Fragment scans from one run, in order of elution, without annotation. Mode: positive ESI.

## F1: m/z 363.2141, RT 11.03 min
strong (>30%): 309.2994 327.2798 345.3038
medium (5-30%): 121.0932 223.1371 225.2741 241.2956 249.2086 251.2498 263.2733 267.2539 269.2700 279.2613 281.2555 285.2050 291.2676 297.2700 299.2869 315.2779
weak (<5%): 175.1661 239.2019 327.9338

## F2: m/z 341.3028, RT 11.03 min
strong (>30%): 285.3559 309.3563
medium (5-30%): 109.1388 123.1168 125.1659 137.1717 151.1494 187.1364 201.1915 249.3035 277.3066 283.2354 291.3033 323.3298
weak (<5%): 163.1729 165.1889 173.1422 179.1434 215.2717 227.1824 243.1797 295.2195

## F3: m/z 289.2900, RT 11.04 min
strong (>30%): 106.1211
medium (5-30%): 88.1058 107.1001
weak (<5%): 89.1091

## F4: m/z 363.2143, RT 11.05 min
strong (>30%): 309.3115 327.3124 345.3170
medium (5-30%): 121.1155 223.2280 241.2059 249.2421 251.2104 267.2475 269.2734 279.2860 281.2764 291.2825 299.2978 315.3174
weak (<5%): 147.1340 187.1581 225.1685 239.2388 243.2458 285.2361 344.6883

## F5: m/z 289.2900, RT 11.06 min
strong (>30%): 106.1028
medium (5-30%): 88.1021 107.1057 270.3181 271.3364
weak (<5%): 89.1189 102.1116

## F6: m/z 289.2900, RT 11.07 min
strong (>30%): 106.1196
medium (5-30%): 88.1060 102.1296 107.1270
weak (<5%): 89.0885

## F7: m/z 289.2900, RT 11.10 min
strong (>30%): 107.1351
medium (5-30%): 227.2170 251.2848 257.3159
weak (<5%): 158.2027 187.2114 189.1461 215.1501 229.2422 239.1006 261.2453

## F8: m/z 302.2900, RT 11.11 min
strong (>30%): 201.1653 285.2705
medium (5-30%): 104.1167 132.1264 173.1708 183.1718 202.1544 207.1797 228.2559 246.2738
weak (<5%): 103.1125 131.1589 141.1338 150.1530 155.1626 158.1766 159.1561 165.2051 189.1615 219.1521 220.2013 225.2017

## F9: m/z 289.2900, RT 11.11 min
strong (>30%): 88.1169 106.1207 271.3301
medium (5-30%): 102.1393 107.0918
weak (<5%): 89.0796 103.1190 226.2695 245.2785

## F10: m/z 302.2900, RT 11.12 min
strong (>30%): 201.1821 285.2631
medium (5-30%): 132.1523 173.1879 183.1705 202.1909 207.1931
weak (<5%): 103.1070 115.1330 131.1678 141.1524 150.1151 155.1692 219.2224 220.2286 225.1979

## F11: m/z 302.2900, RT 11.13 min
strong (>30%): 132.0963 201.1340 202.1213 285.2428
medium (5-30%): 104.0745 131.1158 173.1335 183.1408 207.1525 228.2289 246.2538
weak (<5%): 90.0822 103.0995 115.0602 129.1584 141.1198 150.1152 155.0989 158.1527 159.1428 219.2563 220.2009

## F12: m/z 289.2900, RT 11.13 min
strong (>30%): 202.1862 271.9990
medium (5-30%): 177.2037 183.0752 207.2335 229.2205 233.2109 257.1369
weak (<5%): 117.1056 174.2073 217.2256 225.1850 232.2666 254.1463 259.1336 259.8072 261.2232

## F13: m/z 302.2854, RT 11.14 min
strong (>30%): 132.1117 201.1639 202.1714 285.2624
medium (5-30%): 103.0947 104.0987 131.1632 158.1478 173.1661 176.2054 183.1700 228.2516 246.2720
weak (<5%): 90.0971 115.1039 141.1234 150.1117 155.1494 159.1281 207.1735 219.1814 220.2150

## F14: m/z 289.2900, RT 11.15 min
strong (>30%): 106.1260 271.3309
medium (5-30%): 102.1386 107.1457

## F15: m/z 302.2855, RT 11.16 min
strong (>30%): 132.1114 201.1818 202.1710 285.2587
medium (5-30%): 103.1282 104.1061 131.1173 150.1144 155.1245 158.1889 173.1466 176.1676 183.1655 228.2343 246.2755
weak (<5%): 90.0874 141.1485 159.1093 170.1964 219.2442 220.1595 284.3249

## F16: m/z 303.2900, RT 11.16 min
strong (>30%): 132.1555 201.1943 202.1571
medium (5-30%): 133.1355 150.1490 158.1754 173.1649 176.1972 183.1709 184.1955 203.1625 228.2440 246.3004
weak (<5%): 122.1534 129.1594 155.1738 159.1576 174.1603 219.2185 220.2246 229.2616 247.3008

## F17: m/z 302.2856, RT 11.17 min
strong (>30%): 104.0918 132.1024 201.1801 202.1794 285.2767
medium (5-30%): 103.1207 131.1270 150.0845 158.1779 159.1460 173.1298 176.1625 183.1579 228.2806 246.2688
weak (<5%): 90.0495 115.1542 155.1155 157.1321 170.2154 220.2133 258.2957

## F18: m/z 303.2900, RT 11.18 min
strong (>30%): 132.1429 201.1706 202.1687
medium (5-30%): 131.1688 133.1150 150.1535 158.1548 159.1849 173.1637 176.1639 183.1762 184.1910 203.1891 228.2282 246.2686
weak (<5%): 90.1031 115.1575 116.1523 155.1739 170.2003 220.2296 247.3020

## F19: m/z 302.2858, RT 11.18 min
strong (>30%): 104.0981 132.1063 201.1594 202.1497 285.2690
medium (5-30%): 103.1172 131.1066 150.1914 155.1036 158.1594 173.1112 176.1736 183.1281 228.2015 246.2507
weak (<5%): 90.1164 115.1290 141.1427 159.1054 170.1835 219.1309 220.1927

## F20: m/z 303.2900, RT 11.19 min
strong (>30%): 104.1189 132.1189 201.1473 202.1313
medium (5-30%): 103.1214 131.1500 133.0910 150.1210 158.1311 159.1252 173.1566 176.1297 183.1380 184.1664 203.1269 228.2139 246.2632
weak (<5%): 105.1059 155.1638 220.1465 247.2433 284.3443

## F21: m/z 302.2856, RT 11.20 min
strong (>30%): 104.0870 132.1086 201.1391 202.1629 285.2567
medium (5-30%): 103.0629 131.0990 141.0566 150.1069 158.1679 173.1074 176.1590 183.1395 228.2433 246.2784
weak (<5%): 115.1017 116.1566 155.1288 159.1387 219.1424 220.2592 258.2422

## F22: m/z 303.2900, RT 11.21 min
strong (>30%): 104.1329 132.1223 201.1728 202.1606
medium (5-30%): 103.1387 131.1563 133.1117 150.1601 158.1729 173.1318 176.1810 183.1826 184.1835 203.1364 228.2448 246.2741
weak (<5%): 105.1233 116.1504 155.1242 159.1663 220.2010 247.2792

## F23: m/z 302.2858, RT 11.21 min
strong (>30%): 132.1096 201.1658 202.1724 285.2372
medium (5-30%): 103.0869 104.0784 131.1072 150.1200 158.1464 173.1163 176.1187 183.2232 246.2747
weak (<5%): 90.0804 115.0845 141.1186 155.1605 159.1274 184.1496 219.2303 220.2152 284.3170

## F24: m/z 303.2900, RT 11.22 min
strong (>30%): 104.0868 132.0960 201.1471 202.1305
medium (5-30%): 103.1254 131.1345 133.0618 150.0903 158.1349 159.1268 173.1244 176.1318 183.1595 184.1279 203.1378 228.2361 246.2852 284.3510
weak (<5%): 90.1130 105.1083 220.1665 247.2992

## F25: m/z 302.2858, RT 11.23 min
strong (>30%): 132.0940 201.1441 202.1555 285.2517
medium (5-30%): 103.1087 104.0867 131.1255 150.0909 155.1624 158.1431 173.1050 176.1253 183.1667 220.1726 228.2625 246.2768
weak (<5%): 90.0238 116.1139 141.1338 159.1677 170.2041 219.1657

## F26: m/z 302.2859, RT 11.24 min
strong (>30%): 104.0999 132.1194 201.1976 202.1548
medium (5-30%): 103.1115 131.1377 150.1235 158.1542 173.1440 176.1525 183.1692 220.2072 228.2800 246.2883 285.2749
weak (<5%): 90.0826 115.0879 116.1180 141.1332 155.1967 159.1431 219.1484

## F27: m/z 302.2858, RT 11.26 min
strong (>30%): 104.1206 132.1120 201.1917 202.1689
medium (5-30%): 103.1276 131.1265 150.1118 158.1528 173.1702 176.1260 183.1830 228.2812 246.2631 285.2580
weak (<5%): 90.1006 115.1149 141.1537 155.1948 159.1984 219.1689 220.2798 258.3054

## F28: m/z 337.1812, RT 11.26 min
strong (>30%): 237.1320 251.1436 331.2442 333.2637
medium (5-30%): 169.0220 183.0543 211.0600 223.1300 225.1010 238.1124 239.1345 252.1375 253.1852 265.1553 267.1706 279.2001 281.1837 283.1924 285.2146 329.2140 332.2470 334.2625

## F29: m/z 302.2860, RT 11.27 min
strong (>30%): 104.1063 132.1158 201.1549 202.1483
medium (5-30%): 103.0933 131.1405 150.1736 158.1299 173.1396 176.1504 183.1348 228.2722 246.2745 285.2671
weak (<5%): 90.0481 115.1289 116.1178 141.1003 155.1563 159.1603 219.1874 220.1945

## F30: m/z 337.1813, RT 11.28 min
strong (>30%): 237.1276 251.1429 331.2532 333.2528
medium (5-30%): 169.0267 183.0508 211.0870 223.0883 225.1061 238.1265 239.1307 253.1629 265.1933 267.1960 279.1959 281.2209 283.2138 285.2277 293.2136 329.2434 332.2556 334.2346

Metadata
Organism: Homo sapiens
Instrument: LTQ Orbitrap Velos (Thermo Scientific)
Run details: material: maternal plasma
Dataset: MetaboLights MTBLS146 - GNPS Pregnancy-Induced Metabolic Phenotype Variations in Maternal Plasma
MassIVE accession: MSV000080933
